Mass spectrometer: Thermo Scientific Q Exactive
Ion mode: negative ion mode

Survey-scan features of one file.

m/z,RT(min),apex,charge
158.987,1.97,4.7e4,-
212.002,1.98,8.6e4,-
323.169,1.98,4.5e4,-
309.153,1.99,5.9e4,-
353.201,1.99,4.0e4,-
283.137,2.00,4.2e4,-
227.997,2.00,4.1e4,-
283.111,2.02,1.0e5,-
229.959,2.02,7.3e4,-
182.010,2.02,3.9e4,-
230.997,2.04,8.8e4,-
230.013,2.05,1.6e5,1
188.002,2.05,6.0e4,-
119.976,2.05,4.4e4,-
243.992,2.06,1.5e5,-
94.951,2.06,5.2e4,-
120.987,2.06,4.5e4,-
95.010,2.08,5.6e4,-
216.034,2.09,6.7e4,-
259.969,2.09,5.6e4,-
239.013,2.10,1.3e5,-
217.018,2.10,9.0e4,-
203.002,2.14,9.7e4,-
94.951,2.15,5.3e4,-
279.160,2.15,4.3e4,-
126.953,2.16,2.0e5,-
107.036,2.16,6.9e4,-
255.088,2.17,2.1e5,2
207.012,2.17,2.0e5,1
519.149,2.17,5.6e4,-
555.221,2.17,3.9e4,-
249.078,2.18,2.3e5,2
241.072,2.19,3.8e5,2
234.064,2.20,8.4e4,-
483.152,2.20,7.1e4,1
247.072,2.20,5.8e4,-
82.954,2.21,3.7e5,-
84.951,2.21,1.5e5,-
160.914,2.22,5.3e4,-
313.239,2.22,3.9e4,-
367.358,2.23,1.9e5,1
769.503,2.23,1.4e5,1
95.010,2.23,4.4e4,-
157.914,2.23,4.1e4,-
365.342,2.27,1.0e5,-
353.343,2.27,5.7e4,-
208.976,2.27,4.8e4,-
94.951,2.27,4.5e4,-
120.987,2.27,4.3e4,-
339.327,2.28,1.2e5,1
331.264,2.29,5.3e4,-
337.311,2.29,5.0e4,-
295.609,2.29,4.7e4,-
204.008,2.29,4.6e4,-
325.311,2.29,3.9e4,-
329.249,2.30,2.0e5,1
200.986,2.30,8.5e4,-
96.960,2.31,1.7e5,-
150.056,2.31,1.7e5,-
168.066,2.31,1.6e5,-
297.280,2.31,1.4e5,1
309.280,2.31,1.2e5,1
117.004,2.31,4.2e4,-
343.285,2.31,2.9e5,1
305.249,2.31,1.7e5,1
567.536,2.31,9.8e4,1
284.113,2.31,9.4e4,-
307.264,2.31,8.6e4,-
333.001,2.31,5.7e4,-
338.931,2.31,5.3e4,-
329.270,2.31,5.2e4,-
295.264,2.31,4.1e4,-
365.267,2.31,3.9e4,-
283.932,2.31,3.9e4,-
339.927,2.32,1.3e5,-
915.599,2.33,1.3e5,1
287.612,2.33,1.2e5,-
379.252,2.33,9.1e4,-
124.984,2.33,8.8e4,-
451.151,2.33,5.5e4,-
122.061,2.33,4.3e4,-
122.025,2.34,8.1e4,-
121.072,2.34,5.3e4,-
388.155,2.35,4.2e5,1
182.046,2.35,3.6e5,-
539.504,2.35,1.3e5,1
138.056,2.35,1.2e5,-
267.233,2.35,9.4e4,-
177.997,2.35,8.9e4,-
101.981,2.35,5.3e4,-
204.981,2.35,4.8e4,-
417.905,2.35,4.6e4,-
286.604,2.35,3.9e4,-
315.254,2.36,4.4e5,1
447.134,2.36,2.5e5,1
511.473,2.36,1.1e5,1
773.588,2.36,1.1e5,1
351.221,2.36,1.1e5,-
277.217,2.36,9.7e4,-
243.899,2.36,8.6e4,-
357.938,2.36,7.9e4,-
679.317,2.36,7.7e4,-
301.238,2.36,6.3e4,-
975.619,2.36,6.0e4,-
271.228,2.36,5.3e4,-
288.113,2.36,5.0e4,-
221.987,2.36,4.8e4,-
248.093,2.36,4.4e4,-
337.236,2.36,4.1e4,-
529.462,2.37,1.9e5,1
107.050,2.37,1.4e5,-
675.521,2.37,5.8e4,-
279.961,2.37,4.3e4,-
823.740,2.37,3.9e4,-
288.619,2.38,1.1e5,2
239.202,2.38,5.6e4,-
171.012,2.38,4.8e4,-
107.036,2.38,4.6e4,-
699.521,2.38,4.6e4,-
117.004,2.38,3.9e4,-
255.104,2.39,4.2e5,1
275.046,2.39,1.9e5,-
653.537,2.39,4.8e4,-
94.951,2.39,4.8e4,-
249.150,2.39,4.7e4,-
180.103,2.39,4.3e4,-
278.000,2.39,4.3e4,-
669.531,2.39,4.0e4,-
126.936,2.39,3.8e4,-
301.217,2.40,2.8e5,1
214.109,2.40,1.5e5,-
697.292,2.40,1.1e5,-
277.181,2.40,8.2e4,-
683.584,2.40,7.7e4,1
651.521,2.40,6.6e4,1
698.286,2.40,6.5e4,1
220.147,2.40,6.1e4,-
805.578,2.40,5.6e4,-
473.400,2.40,5.0e4,-
225.186,2.40,5.0e4,-
621.474,2.40,4.1e4,-
613.505,2.40,4.0e4,-
154.015,2.41,2.5e5,-
599.489,2.41,1.9e5,1
251.013,2.41,1.3e5,-
585.329,2.41,1.2e5,1
701.558,2.41,8.8e4,1
255.124,2.41,7.8e4,-
313.239,2.41,6.2e4,-
136.892,2.41,5.8e4,-
167.037,2.41,5.2e4,-
127.003,2.41,4.0e4,-
655.422,2.42,2.7e5,1
149.024,2.42,2.2e5,-
297.244,2.43,4.1e5,1
151.061,2.43,9.6e4,-
233.155,2.44,3.2e5,-
293.176,2.44,2.3e5,1
296.617,2.44,1.0e5,2
127.004,2.44,7.5e4,-
444.250,2.44,4.7e4,-
253.123,2.45,8.2e4,-
715.443,2.45,5.6e4,-
166.044,2.45,5.0e4,-
221.082,2.46,1.8e5,-
143.991,2.46,9.4e4,-
305.024,2.47,8.7e4,-
265.181,2.47,7.8e4,-
343.171,2.48,9.9e4,-
120.987,2.48,5.7e4,-
136.016,2.48,3.9e4,-
269.212,2.49,3.5e5,1
91.022,2.49,2.2e5,-
242.176,2.49,1.2e5,-
119.947,2.49,1.1e5,-
234.158,2.49,6.4e4,-
383.208,2.49,5.9e4,-
151.948,2.49,4.4e4,-
291.197,2.49,4.0e4,-
113.024,2.50,3.1e5,-
188.951,2.50,1.9e5,-
164.035,2.50,1.6e5,-
190.949,2.50,1.3e5,-
120.045,2.50,8.2e4,-
395.244,2.50,7.0e4,-
396.349,2.50,5.4e4,-
108.022,2.50,4.5e4,-
255.197,2.50,4.4e4,-
367.213,2.51,3.8e5,1
314.078,2.51,3.6e5,-
297.047,2.51,2.8e5,-
166.040,2.51,2.0e5,-
299.259,2.51,1.9e5,1
283.415,2.51,1.3e5,-
428.113,2.51,1.0e5,-
167.037,2.51,9.1e4,-
524.269,2.51,7.0e4,-
84.009,2.51,6.6e4,-
248.093,2.51,6.6e4,-
433.066,2.51,6.6e4,-
